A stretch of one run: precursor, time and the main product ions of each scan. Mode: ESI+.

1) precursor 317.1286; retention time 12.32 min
| m/z | rel. int. |
|---|---|
| 157.0681 | 5 |
| 168.0072 | 6 |
| 171.0847 | 8 |
| 213.1280 | 21 |
| 239.1068 | 18 |
| 257.1159 | 17 |
| 300.0632 | 100 |
| 301.0680 | 53 |
| 302.0682 | 9 |
| 315.0883 | 39 |

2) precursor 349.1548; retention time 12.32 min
| m/z | rel. int. |
|---|---|
| 171.0792 | 28 |
| 185.0977 | 26 |
| 191.0708 | 34 |
| 203.0712 | 20 |
| 215.0709 | 21 |
| 227.1427 | 100 |
| 228.1465 | 23 |
| 229.0901 | 16 |
| 253.1201 | 16 |
| 271.1325 | 87 |

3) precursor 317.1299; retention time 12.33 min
| m/z | rel. int. |
|---|---|
| 157.0635 | 5 |
| 168.0058 | 6 |
| 171.0821 | 7 |
| 213.1282 | 22 |
| 239.1088 | 14 |
| 257.1177 | 13 |
| 300.0637 | 100 |
| 301.0663 | 53 |
| 302.0669 | 8 |
| 315.0865 | 41 |

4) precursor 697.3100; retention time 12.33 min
| m/z | rel. int. |
|---|---|
| 85.0656 | 3 |
| 191.0694 | 3 |
| 227.1428 | 5 |
| 271.1329 | 100 |
| 272.1378 | 15 |
| 289.1446 | 22 |
| 290.1454 | 6 |
| 331.1529 | 34 |
| 332.1549 | 10 |
| 349.1619 | 14 |

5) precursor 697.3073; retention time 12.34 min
| m/z | rel. int. |
|---|---|
| 85.0653 | 5 |
| 227.1447 | 5 |
| 271.1346 | 100 |
| 272.1377 | 17 |
| 289.1422 | 32 |
| 290.1497 | 6 |
| 331.1557 | 39 |
| 332.1581 | 7 |
| 349.1662 | 15 |
| 350.1670 | 2 |

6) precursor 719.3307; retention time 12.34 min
| m/z | rel. int. |
|---|---|
| 317.1391 | 100 |
| 355.1907 | 27 |
| 373.2011 | 43 |
| 411.2157 | 28 |
| 563.2789 | 40 |
| 564.2778 | 27 |
| 581.2913 | 55 |
| 623.3026 | 37 |
| 641.3066 | 51 |
| 701.3426 | 27 |

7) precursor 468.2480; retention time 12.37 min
| m/z | rel. int. |
|---|---|
| 177.0887 | 21 |
| 229.1269 | 14 |
| 237.1286 | 13 |
| 241.1249 | 42 |
| 242.1320 | 12 |
| 255.1372 | 24 |
| 295.1652 | 12 |
| 297.1848 | 100 |
| 298.1867 | 25 |
| 357.2014 | 19 |

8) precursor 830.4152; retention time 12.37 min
| m/z | rel. int. |
|---|---|
| 97.0639 | 16 |
| 257.1137 | 12 |
| 271.1318 | 45 |
| 313.1757 | 12 |
| 317.1393 | 32 |
| 373.1997 | 84 |
| 374.2060 | 31 |
| 389.1933 | 100 |
| 390.1996 | 29 |
| 424.2396 | 17 |

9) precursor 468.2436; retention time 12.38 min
| m/z | rel. int. |
|---|---|
| 177.0890 | 9 |
| 227.1160 | 9 |
| 229.1184 | 8 |
| 237.1277 | 12 |
| 241.1254 | 39 |
| 255.1312 | 18 |
| 296.1667 | 9 |
| 297.1838 | 100 |
| 298.2044 | 12 |
| 357.2060 | 18 |

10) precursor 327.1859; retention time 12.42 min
| m/z | rel. int. |
|---|---|
| 157.0683 | 5 |
| 167.1162 | 6 |
| 211.1044 | 6 |
| 224.1180 | 6 |
| 225.1268 | 17 |
| 227.1416 | 6 |
| 267.1746 | 100 |
| 268.1788 | 30 |
| 271.1381 | 6 |
| 295.1675 | 9 |

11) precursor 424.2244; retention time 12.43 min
| m/z | rel. int. |
|---|---|
| 95.0842 | 40 |
| 159.0810 | 45 |
| 171.0804 | 48 |
| 191.0680 | 37 |
| 201.0567 | 45 |
| 203.0713 | 60 |
| 215.0692 | 44 |
| 229.0827 | 33 |
| 257.1172 | 100 |
| 267.1754 | 51 |

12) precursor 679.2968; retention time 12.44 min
| m/z | rel. int. |
|---|---|
| 227.1454 | 5 |
| 253.1274 | 3 |
| 271.1340 | 29 |
| 272.1343 | 6 |
| 289.1485 | 2 |
| 313.1429 | 3 |
| 331.1563 | 100 |
| 332.1611 | 22 |
| 333.1607 | 2 |
| 541.2525 | 2 |

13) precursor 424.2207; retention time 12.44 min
| m/z | rel. int. |
|---|---|
| 145.0681 | 34 |
| 159.0814 | 40 |
| 171.0843 | 30 |
| 201.0562 | 40 |
| 203.0703 | 73 |
| 215.0714 | 29 |
| 229.0856 | 30 |
| 241.1227 | 31 |
| 257.1174 | 100 |
| 267.1742 | 52 |

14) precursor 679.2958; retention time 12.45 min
| m/z | rel. int. |
|---|---|
| 227.1446 | 2 |
| 253.1251 | 2 |
| 271.1355 | 31 |
| 272.1350 | 6 |
| 289.1443 | 3 |
| 313.1387 | 2 |
| 331.1537 | 100 |
| 332.1616 | 15 |
| 333.1635 | 2 |
| 349.1727 | 2 |

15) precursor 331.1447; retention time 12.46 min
| m/z | rel. int. |
|---|---|
| 171.0806 | 36 |
| 185.0963 | 95 |
| 199.1123 | 27 |
| 201.0547 | 29 |
| 215.0704 | 30 |
| 227.1436 | 47 |
| 229.0870 | 57 |
| 253.1234 | 100 |
| 254.1283 | 22 |
| 271.1340 | 79 |

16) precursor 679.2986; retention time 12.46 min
| m/z | rel. int. |
|---|---|
| 227.1473 | 2 |
| 253.1223 | 2 |
| 271.1335 | 33 |
| 272.1356 | 6 |
| 273.1394 | 2 |
| 289.1458 | 4 |
| 331.1547 | 100 |
| 332.1582 | 23 |
| 333.1620 | 2 |
| 523.2427 | 2 |

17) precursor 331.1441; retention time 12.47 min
| m/z | rel. int. |
|---|---|
| 157.0667 | 21 |
| 171.0829 | 35 |
| 185.0963 | 94 |
| 199.1135 | 27 |
| 201.0557 | 25 |
| 215.0716 | 31 |
| 227.1430 | 40 |
| 229.0862 | 55 |
| 253.1233 | 100 |
| 271.1315 | 76 |

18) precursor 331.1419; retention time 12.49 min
| m/z | rel. int. |
|---|---|
| 171.0820 | 36 |
| 185.0966 | 70 |
| 199.1114 | 35 |
| 201.0558 | 20 |
| 211.0784 | 22 |
| 215.0727 | 25 |
| 227.1427 | 51 |
| 229.0853 | 55 |
| 253.1243 | 100 |
| 271.1327 | 74 |

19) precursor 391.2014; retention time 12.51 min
| m/z | rel. int. |
|---|---|
| 199.1092 | 30 |
| 213.1285 | 34 |
| 227.1413 | 22 |
| 255.1369 | 16 |
| 269.1900 | 54 |
| 271.1308 | 23 |
| 313.1791 | 100 |
| 314.1807 | 24 |
| 331.1894 | 42 |
| 373.2038 | 16 |

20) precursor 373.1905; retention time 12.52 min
| m/z | rel. int. |
|---|---|
| 159.0815 | 25 |
| 185.0934 | 30 |
| 199.1123 | 58 |
| 213.1263 | 100 |
| 227.1425 | 38 |
| 257.1182 | 28 |
| 269.1917 | 62 |
| 271.1369 | 27 |
| 313.1805 | 90 |
| 331.1899 | 42 |

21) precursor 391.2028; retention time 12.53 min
| m/z | rel. int. |
|---|---|
| 191.0734 | 13 |
| 199.1109 | 13 |
| 213.1288 | 30 |
| 227.1452 | 12 |
| 269.1901 | 69 |
| 271.1373 | 15 |
| 313.1806 | 100 |
| 314.1830 | 24 |
| 331.1910 | 38 |
| 373.2045 | 15 |

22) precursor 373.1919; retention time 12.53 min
| m/z | rel. int. |
|---|---|
| 159.0787 | 36 |
| 187.0734 | 24 |
| 199.1158 | 48 |
| 213.1295 | 100 |
| 227.1410 | 31 |
| 257.1149 | 30 |
| 269.1907 | 49 |
| 313.1801 | 87 |
| 314.1864 | 23 |
| 331.1892 | 44 |

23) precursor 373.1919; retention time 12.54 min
| m/z | rel. int. |
|---|---|
| 159.0812 | 36 |
| 171.0819 | 26 |
| 185.0967 | 26 |
| 199.1145 | 49 |
| 213.1266 | 100 |
| 227.1442 | 32 |
| 257.1180 | 25 |
| 269.1923 | 61 |
| 313.1804 | 79 |
| 331.1895 | 44 |

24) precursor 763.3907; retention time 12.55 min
| m/z | rel. int. |
|---|---|
| 159.0761 | 13 |
| 213.1047 | 14 |
| 245.1257 | 14 |
| 269.1819 | 16 |
| 295.1646 | 15 |
| 313.1807 | 78 |
| 373.2049 | 100 |
| 374.2033 | 33 |
| 391.2097 | 53 |
| 510.6157 | 14 |

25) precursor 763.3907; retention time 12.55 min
| m/z | rel. int. |
|---|---|
| 203.0827 | 16 |
| 257.1178 | 13 |
| 269.1826 | 12 |
| 295.1866 | 16 |
| 313.1771 | 68 |
| 317.1422 | 18 |
| 373.2054 | 100 |
| 374.2184 | 11 |
| 391.2069 | 41 |
| 668.3799 | 12 |

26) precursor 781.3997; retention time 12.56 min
| m/z | rel. int. |
|---|---|
| 127.1073 | 6 |
| 313.1860 | 28 |
| 314.1807 | 6 |
| 317.1305 | 6 |
| 373.2014 | 100 |
| 374.2070 | 22 |
| 391.2108 | 56 |
| 392.2122 | 16 |
| 763.3997 | 7 |
| 779.3962 | 5 |

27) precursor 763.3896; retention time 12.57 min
| m/z | rel. int. |
|---|---|
| 162.1391 | 19 |
| 213.1255 | 27 |
| 257.1122 | 32 |
| 269.1952 | 46 |
| 313.1814 | 93 |
| 355.1883 | 21 |
| 373.2017 | 100 |
| 374.2086 | 29 |
| 391.2172 | 46 |
| 392.2231 | 23 |

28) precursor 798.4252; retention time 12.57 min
| m/z | rel. int. |
|---|---|
| 271.1302 | 26 |
| 313.1786 | 30 |
| 313.2657 | 7 |
| 314.1889 | 8 |
| 331.1776 | 11 |
| 373.2025 | 100 |
| 374.2053 | 31 |
| 391.2161 | 78 |
| 392.2182 | 18 |
| 408.2286 | 9 |

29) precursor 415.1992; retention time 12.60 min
| m/z | rel. int. |
|---|---|
| 213.1306 | 13 |
| 239.1085 | 15 |
| 245.1166 | 7 |
| 257.1179 | 100 |
| 258.1237 | 31 |
| 295.1718 | 12 |
| 299.1307 | 10 |
| 313.1867 | 9 |
| 317.1423 | 22 |
| 318.1344 | 7 |

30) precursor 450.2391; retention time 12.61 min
| m/z | rel. int. |
|---|---|
| 203.0702 | 42 |
| 213.1297 | 17 |
| 245.0791 | 27 |
| 257.1178 | 100 |
| 258.1196 | 18 |
| 295.1721 | 35 |
| 299.1277 | 31 |
| 313.1786 | 47 |
| 317.1379 | 77 |
| 355.1870 | 18 |

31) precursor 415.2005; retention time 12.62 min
| m/z | rel. int. |
|---|---|
| 203.0702 | 5 |
| 213.1277 | 14 |
| 239.1053 | 13 |
| 257.1175 | 100 |
| 258.1194 | 16 |
| 295.1701 | 10 |
| 299.1269 | 9 |
| 313.1793 | 7 |
| 317.1373 | 29 |
| 318.1410 | 6 |

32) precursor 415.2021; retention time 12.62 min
| m/z | rel. int. |
|---|---|
| 123.1180 | 6 |
| 203.0679 | 6 |
| 213.1265 | 18 |
| 239.1073 | 15 |
| 257.1179 | 100 |
| 258.1208 | 18 |
| 295.1724 | 11 |
| 299.1272 | 11 |
| 313.1749 | 9 |
| 317.1388 | 29 |

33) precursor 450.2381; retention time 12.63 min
| m/z | rel. int. |
|---|---|
| 123.1178 | 17 |
| 203.0713 | 16 |
| 213.1278 | 15 |
| 245.0804 | 20 |
| 257.1176 | 100 |
| 258.1209 | 15 |
| 295.1678 | 36 |
| 299.1282 | 17 |
| 313.1819 | 28 |
| 317.1374 | 59 |

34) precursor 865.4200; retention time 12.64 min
| m/z | rel. int. |
|---|---|
| 245.0814 | 10 |
| 299.1333 | 11 |
| 313.1785 | 10 |
| 317.1402 | 33 |
| 355.1924 | 100 |
| 356.1938 | 21 |
| 359.1491 | 36 |
| 415.2127 | 51 |
| 416.2166 | 12 |
| 829.4199 | 10 |

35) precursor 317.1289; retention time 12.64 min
| m/z | rel. int. |
|---|---|
| 171.0788 | 46 |
| 211.1093 | 16 |
| 213.1290 | 100 |
| 214.1336 | 16 |
| 215.0729 | 19 |
| 239.1058 | 69 |
| 257.1178 | 42 |
| 300.0626 | 65 |
| 301.0725 | 17 |
| 315.0821 | 27 |

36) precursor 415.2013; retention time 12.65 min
| m/z | rel. int. |
|---|---|
| 203.0695 | 6 |
| 213.1270 | 17 |
| 239.1064 | 13 |
| 257.1173 | 100 |
| 258.1218 | 16 |
| 295.1685 | 12 |
| 299.1281 | 8 |
| 313.1793 | 7 |
| 317.1391 | 27 |
| 318.1439 | 7 |

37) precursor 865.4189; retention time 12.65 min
| m/z | rel. int. |
|---|---|
| 245.0804 | 9 |
| 299.1270 | 13 |
| 313.1791 | 11 |
| 317.1381 | 33 |
| 355.1906 | 100 |
| 356.1948 | 23 |
| 359.1488 | 37 |
| 415.2115 | 49 |
| 416.2149 | 11 |
| 829.4152 | 9 |

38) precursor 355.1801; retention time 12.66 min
| m/z | rel. int. |
|---|---|
| 81.0713 | 23 |
| 123.1167 | 75 |
| 177.0579 | 48 |
| 213.1270 | 22 |
| 215.0706 | 26 |
| 239.1056 | 36 |
| 243.1021 | 21 |
| 257.1188 | 63 |
| 295.1695 | 100 |
| 313.1823 | 22 |

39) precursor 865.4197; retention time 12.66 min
| m/z | rel. int. |
|---|---|
| 245.0797 | 10 |
| 299.1266 | 12 |
| 313.1801 | 9 |
| 317.1385 | 32 |
| 355.1908 | 100 |
| 356.1944 | 19 |
| 359.1488 | 37 |
| 415.2122 | 50 |
| 416.2138 | 13 |
| 829.4135 | 10 |

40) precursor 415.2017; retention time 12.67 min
| m/z | rel. int. |
|---|---|
| 203.0712 | 5 |
| 213.1276 | 19 |
| 239.1074 | 12 |
| 257.1175 | 100 |
| 258.1210 | 17 |
| 295.1699 | 14 |
| 299.1276 | 10 |
| 313.1781 | 8 |
| 317.1375 | 29 |
| 318.1401 | 5 |

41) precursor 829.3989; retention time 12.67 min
| m/z | rel. int. |
|---|---|
| 245.0814 | 40 |
| 299.1252 | 24 |
| 317.1375 | 55 |
| 355.1908 | 81 |
| 359.1454 | 33 |
| 415.2108 | 100 |
| 416.2152 | 24 |
| 709.3602 | 25 |
| 751.3788 | 24 |
| 811.4014 | 31 |

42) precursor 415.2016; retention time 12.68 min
| m/z | rel. int. |
|---|---|
| 123.1164 | 5 |
| 203.0694 | 6 |
| 213.1279 | 16 |
| 239.1065 | 14 |
| 257.1178 | 100 |
| 258.1211 | 16 |
| 295.1693 | 13 |
| 299.1281 | 10 |
| 313.1798 | 8 |
| 317.1391 | 28 |

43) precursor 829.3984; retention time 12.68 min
| m/z | rel. int. |
|---|---|
| 245.0806 | 51 |
| 317.1387 | 37 |
| 355.1916 | 72 |
| 356.1926 | 21 |
| 359.1481 | 33 |
| 397.2034 | 26 |
| 415.2110 | 100 |
| 416.2202 | 23 |
| 751.3893 | 24 |
| 811.4052 | 31 |

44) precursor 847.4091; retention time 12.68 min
| m/z | rel. int. |
|---|---|
| 245.0812 | 16 |
| 299.1284 | 17 |
| 317.1394 | 39 |
| 355.1910 | 94 |
| 356.1964 | 20 |
| 359.1489 | 39 |
| 373.1991 | 17 |
| 397.2031 | 29 |
| 415.2120 | 100 |
| 416.2162 | 26 |

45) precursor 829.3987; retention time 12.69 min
| m/z | rel. int. |
|---|---|
| 245.0820 | 43 |
| 317.1390 | 39 |
| 355.1897 | 71 |
| 359.1483 | 30 |
| 397.1983 | 24 |
| 415.2115 | 100 |
| 416.2150 | 24 |
| 709.3674 | 22 |
| 751.3802 | 24 |
| 811.4075 | 34 |

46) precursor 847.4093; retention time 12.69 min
| m/z | rel. int. |
|---|---|
| 245.0794 | 17 |
| 313.1786 | 12 |
| 317.1396 | 46 |
| 355.1920 | 96 |
| 356.1945 | 25 |
| 359.1497 | 43 |
| 373.2005 | 14 |
| 397.2042 | 36 |
| 415.2123 | 100 |
| 416.2122 | 30 |

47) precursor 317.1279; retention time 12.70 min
| m/z | rel. int. |
|---|---|
| 157.0661 | 26 |
| 171.0827 | 47 |
| 213.1274 | 100 |
| 214.1316 | 18 |
| 215.0719 | 12 |
| 239.1065 | 80 |
| 257.1172 | 43 |
| 300.0645 | 28 |
| 301.0639 | 15 |
| 315.0882 | 13 |

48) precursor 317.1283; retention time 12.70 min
| m/z | rel. int. |
|---|---|
| 157.0668 | 14 |
| 171.0808 | 47 |
| 213.1277 | 100 |
| 214.1290 | 25 |
| 239.1088 | 77 |
| 240.1114 | 28 |
| 257.1179 | 64 |
| 258.1195 | 20 |
| 300.0645 | 21 |
| 301.0697 | 16 |

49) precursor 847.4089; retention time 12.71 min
| m/z | rel. int. |
|---|---|
| 245.0807 | 13 |
| 299.1260 | 13 |
| 317.1401 | 39 |
| 355.1910 | 83 |
| 356.1924 | 24 |
| 359.1503 | 32 |
| 373.2008 | 12 |
| 397.2025 | 25 |
| 415.2119 | 100 |
| 416.2142 | 25 |

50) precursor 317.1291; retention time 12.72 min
| m/z | rel. int. |
|---|---|
| 157.0656 | 11 |
| 171.0805 | 36 |
| 185.1295 | 12 |
| 213.1282 | 100 |
| 214.1333 | 19 |
| 239.1082 | 74 |
| 240.1097 | 24 |
| 257.1180 | 62 |
| 300.0647 | 18 |
| 315.0799 | 14 |

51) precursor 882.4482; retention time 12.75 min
| m/z | rel. int. |
|---|---|
| 317.1313 | 5 |
| 355.1857 | 27 |
| 356.1930 | 8 |
| 359.1523 | 17 |
| 360.1572 | 3 |
| 415.2108 | 100 |
| 416.2176 | 23 |
| 432.2415 | 4 |
| 450.2487 | 25 |
| 451.2539 | 8 |

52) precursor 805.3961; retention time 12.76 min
| m/z | rel. int. |
|---|---|
| 313.1854 | 26 |
| 317.1384 | 41 |
| 355.1912 | 31 |
| 371.1885 | 35 |
| 373.1976 | 100 |
| 374.2023 | 27 |
| 389.1967 | 37 |
| 391.2058 | 60 |
| 397.2050 | 30 |
| 415.2095 | 39 |

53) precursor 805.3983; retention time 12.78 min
| m/z | rel. int. |
|---|---|
| 313.1807 | 39 |
| 317.1435 | 28 |
| 355.1881 | 34 |
| 371.1833 | 38 |
| 373.2015 | 100 |
| 374.2048 | 23 |
| 391.2094 | 68 |
| 392.2139 | 22 |
| 397.1960 | 21 |
| 415.2120 | 35 |

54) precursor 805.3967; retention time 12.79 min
| m/z | rel. int. |
|---|---|
| 245.0799 | 28 |
| 313.1812 | 48 |
| 317.1390 | 48 |
| 355.1961 | 52 |
| 371.1847 | 59 |
| 373.2017 | 100 |
| 374.2015 | 35 |
| 389.1868 | 27 |
| 391.2077 | 55 |
| 415.2050 | 46 |

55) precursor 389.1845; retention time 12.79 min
| m/z | rel. int. |
|---|---|
| 199.1116 | 16 |
| 213.1318 | 27 |
| 227.1334 | 21 |
| 267.1745 | 100 |
| 269.1881 | 52 |
| 271.1267 | 21 |
| 293.1573 | 22 |
| 311.1636 | 29 |
| 313.1783 | 92 |
| 331.1949 | 32 |

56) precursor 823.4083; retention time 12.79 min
| m/z | rel. int. |
|---|---|
| 313.1779 | 41 |
| 317.1426 | 31 |
| 355.1898 | 47 |
| 371.1849 | 42 |
| 372.1869 | 21 |
| 373.2005 | 100 |
| 374.2052 | 18 |
| 389.1985 | 37 |
| 390.2046 | 21 |
| 391.2105 | 54 |

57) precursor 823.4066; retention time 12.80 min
| m/z | rel. int. |
|---|---|
| 313.1782 | 38 |
| 317.1355 | 31 |
| 355.1911 | 48 |
| 371.1869 | 35 |
| 372.1881 | 18 |
| 373.2026 | 100 |
| 374.2087 | 25 |
| 389.1968 | 36 |
| 391.2095 | 62 |
| 415.2094 | 22 |

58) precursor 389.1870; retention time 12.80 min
| m/z | rel. int. |
|---|---|
| 175.0745 | 25 |
| 211.1127 | 26 |
| 213.1276 | 53 |
| 225.1271 | 23 |
| 267.1754 | 70 |
| 269.1904 | 43 |
| 293.1513 | 20 |
| 311.1621 | 42 |
| 313.1806 | 100 |
| 331.1913 | 37 |

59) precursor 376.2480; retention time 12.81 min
| m/z | rel. int. |
|---|---|
| 209.1268 | 34 |
| 228.1183 | 14 |
| 229.1244 | 26 |
| 230.1263 | 15 |
| 272.1639 | 15 |
| 292.1981 | 75 |
| 293.1878 | 71 |
| 302.1860 | 100 |
| 303.1909 | 20 |
| 358.2562 | 27 |

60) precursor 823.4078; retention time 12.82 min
| m/z | rel. int. |
|---|---|
| 313.1782 | 54 |
| 317.1384 | 32 |
| 355.1875 | 50 |
| 371.1839 | 46 |
| 372.1872 | 23 |
| 373.2006 | 100 |
| 374.2039 | 24 |
| 389.1970 | 52 |
| 390.1950 | 19 |
| 391.2112 | 61 |

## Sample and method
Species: Eremophila glabra
Instrument: micrOTOF-Q II
Material: leaf extract
Phylogenetic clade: h14
Setting: eremean
Project: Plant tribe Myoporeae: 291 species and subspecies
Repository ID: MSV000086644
